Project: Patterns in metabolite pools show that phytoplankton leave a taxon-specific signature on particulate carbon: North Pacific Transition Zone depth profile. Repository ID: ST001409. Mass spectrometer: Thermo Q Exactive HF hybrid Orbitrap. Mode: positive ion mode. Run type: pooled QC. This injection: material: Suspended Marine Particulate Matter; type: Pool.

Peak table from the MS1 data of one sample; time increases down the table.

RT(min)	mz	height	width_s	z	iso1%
1.13	156.138	3.1e4	25	-	-
1.15	550.709	1.6e5	50	-	-
1.15	656.755	5.2e4	64	-	-
1.15	226.108	3.7e4	46	-	-
1.15	192.138	3.6e4	50	-	-
1.15	113.084	3.4e4	26	-	-
1.15	111.075	3.4e4	12	-	-
1.15	299.161	3.0e4	29	-	-
1.16	243.207	5.8e4	129	-	-
1.16	315.043	3.9e4	119	-	-
1.16	259.148	3.7e4	15	-	-
1.16	356.938	3.6e4	36	-	-
1.16	486.845	3.1e4	8	-	-
1.16	97.065	3.1e4	31	-	-
1.18	658.251	5.8e4	60	-	-
1.18	336.326	3.9e4	26	-	-
1.19	105.045	4.5e4	90	-	-
1.19	206.129	3.3e4	56	-	-
1.21	339.621	1.9e5	102	-	-
1.21	867.341	5.3e4	64	-	-
1.21	93.045	3.4e4	41	-	-
1.21	244.119	3.3e4	64	-	-
1.21	421.233	3.2e4	18	-	-
1.21	288.145	3.1e4	46	-	-
1.22	461.139	5.0e4	68	-	-
1.24	316.285	4.1e4	28	-	-
1.24	165.077	4.0e4	74	-	-
1.24	446.865	3.6e4	26	-	-
1.27	140.126	3.2e4	8	-	-
1.27	149.107	3.0e4	16	-	-
1.28	236.910	4.2e4	100	-	-
1.28	484.058	3.2e4	22	-	-
1.32	332.186	4.8e4	72	-	-
1.32	176.118	3.9e4	95	-	-
1.32	274.274	2.9e4	10	-	-
1.33	551.709	5.8e4	48	-	-
1.33	147.092	3.0e4	10	-	-
1.35	91.095	4.7e4	126	-	-
1.35	204.113	4.4e4	85	-	-
1.35	147.977	3.7e4	73	-	-
